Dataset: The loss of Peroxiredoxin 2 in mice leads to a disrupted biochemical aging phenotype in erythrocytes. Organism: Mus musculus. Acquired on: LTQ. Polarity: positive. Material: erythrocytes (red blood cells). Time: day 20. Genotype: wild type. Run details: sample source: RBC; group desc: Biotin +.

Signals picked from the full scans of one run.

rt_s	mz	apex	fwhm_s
342	805.6	1.1e5	2
342	426.2	9.5e4	2
342	453.2	1.2e5	2
343	470.1	2.4e6	2
343	475.4	3.8e5	2
343	781.7	1.3e5	4
343	790.3	2.5e5	4
343	760.5	1.2e6	6
344	794.3	2.0e5	5
344	548.1	5.7e5	2
344	524.4	1.3e5	2
344	547.4	9.3e4	2
346	839.6	9.7e4	5
346	440.0	3.1e5	2
347	782.5	8.9e5	8
347	370.1	2.0e5	2
347	804.5	1.6e5	5
348	484.1	2.5e6	2
348	489.4	3.8e5	2
348	740.3	2.5e5	4
348	526.0	1.2e5	2
349	130.2	1.1e5	15
350	370.0	4.5e5	2
351	181.0	1.1e5	11
352	810.5	9.3e5	4
352	832.5	6.7e5	2
352	417.4	1.4e5	3
352	768.4	3.1e5	5
352	808.5	2.3e5	2
352	831.9	1.8e5	3
352	419.1	1.5e5	6
352	830.6	1.2e5	2
352	786.5	1.0e5	5
352	809.8	2.1e5	4
354	797.5	1.9e6	3
354	796.2	3.8e5	3
354	498.2	3.0e5	3
354	801.3	1.4e5	3
354	825.3	1.1e5	3
354	807.0	9.7e4	2
354	391.0	3.3e6	2
354	802.9	8.5e5	1
354	450.0	6.8e5	2
354	407.4	6.3e5	2
354	413.3	4.8e5	2
354	449.3	1.4e5	2
354	408.9	1.1e5	2
354	766.3	5.9e5	5
355	388.1	1.4e5	2
356	758.5	1.6e6	4
356	780.5	3.2e5	4
358	384.2	1.1e5	2
358	731.6	1.2e5	2
358	338.4	1.2e5	2
359	762.5	1.9e6	4
359	411.9	1.8e6	4
359	748.4	1.8e5	4
359	761.8	1.6e5	5
359	705.4	1.1e5	4
360	805.3	4.8e7	3
360	811.0	1.0e7	4
360	453.9	1.2e6	5
360	802.5	6.8e5	3
360	826.6	3.0e5	4
360	796.4	1.2e5	4
360	808.4	1.3e6	3
360	623.3	1.1e5	2
360	619.4	1.1e5	2
360	395.1	3.5e7	3
360	453.3	3.3e5	5
360	825.7	2.2e5	2
360	818.5	1.4e5	3
360	749.4	1.2e5	3
361	806.7	1.5e7	3
361	810.0	1.6e6	3
361	410.2	1.1e6	4
361	455.0	3.7e5	5
361	408.4	1.8e5	5
361	495.7	1.5e5	5
361	815.2	1.5e5	3
361	765.7	1.1e5	6
361	786.5	9.4e5	2
361	784.5	6.0e5	2
361	801.4	3.8e5	4
361	495.2	1.1e5	5
361	794.2	1.0e5	3
362	417.3	1.1e6	3
362	426.1	1.5e5	3
363	180.4	1.0e5	2
363	512.2	9.6e4	3
363	359.3	2.6e5	16
364	160.9	1.9e5	8
364	742.4	1.3e5	5
365	803.5	1.3e5	3
365	819.7	3.1e5	2
366	409.0	1.0e6	2
366	425.4	1.3e5	4
366	207.9	1.2e5	8
366	824.7	1.2e5	4
366	818.2	1.2e5	2
366	833.9	1.2e5	3
366	819.1	3.7e5	2
366	208.7	2.2e5	14
366	825.1	1.5e5	3
366	738.3	9.9e4	3
366	833.4	9.9e4	2
367	172.9	8.5e5	14
367	829.7	1.3e5	5
367	431.2	9.9e4	4
367	330.7	9.5e4	5
367	204.7	4.6e5	8
368	354.2	9.3e5	17
368	177.0	3.2e5	14
368	206.7	2.8e5	6
368	204.1	1.8e5	5
368	198.2	1.4e5	10
368	176.0	1.3e5	14
368	174.2	1.1e5	7
368	174.9	5.4e5	11
368	788.4	4.3e5	5
368	526.1	1.2e5	4
369	483.9	3.2e5	2
370	804.6	3.7e5	4
370	829.3	1.9e5	5
371	180.7	1.4e6	8
371	302.7	1.1e5	5
371	809.8	1.0e5	3
371	148.9	7.9e5	8
371	784.5	1.5e5	5
371	830.6	1.3e5	5
371	101.2	9.9e4	16
372	166.1	1.1e5	38
372	407.4	1.0e5	4
372	194.8	5.1e5	9
372	401.4	1.7e5	3
372	338.3	1.2e5	3
372	198.8	3.2e5	18
372	850.3	1.1e5	4
373	666.2	2.5e5	2
373	422.4	1.4e5	4
374	102.2	4.8e5	23
374	833.5	2.1e5	4
374	440.1	1.0e5	3
374	423.0	7.4e5	3
374	435.2	4.1e5	4
374	857.7	2.4e5	3
374	391.0	2.1e5	13
374	355.2	2.0e5	16
374	826.7	1.7e5	3
374	833.1	1.4e5	3
374	825.8	1.2e5	3
374	433.3	1.1e5	6
374	409.5	1.1e5	5
375	829.4	4.1e5	6
375	857.3	3.6e5	4
375	441.3	1.3e5	4
375	419.0	1.8e6	4
375	853.6	5.2e5	4
375	852.0	2.3e5	3
375	477.9	1.5e5	4
375	835.0	1.4e5	5
375	831.1	1.4e5	5
375	435.6	3.5e5	5
375	434.1	1.9e5	3
375	186.9	1.1e5	14
375	155.1	9.7e4	11
376	164.9	4.4e5	7
376	853.1	3.9e5	4
376	196.8	2.6e5	16
376	764.3	2.4e5	3
376	828.4	1.8e5	6
377	829.9	3.1e5	2
377	180.1	3.1e5	7
377	828.9	2.6e5	2
377	200.8	1.6e5	6
377	208.1	1.1e5	6
377	811.0	3.8e5	2
378	204.1	1.2e5	6
378	394.4	1.8e5	3
379	205.1	1.1e5	6
380	324.3	1.3e5	14
381	135.1	1.8e5	18
381	336.8	1.1e5	5
381	151.1	2.1e5	29
381	198.0	1.4e5	19
383	185.1	9.7e4	33
384	184.1	9.8e4	18
385	195.8	1.1e6	15
385	164.0	2.1e5	23
385	152.1	1.0e5	48
385	195.2	2.2e5	6
386	394.4	1.7e5	7
388	193.9	9.9e4	20
391	182.0	1.0e5	52
393	209.8	2.0e5	24
405	195.2	9.4e4	15
405	148.1	2.0e5	2
420	148.1	1.4e5	3
433	148.1	9.3e4	2
438	394.4	1.4e5	3
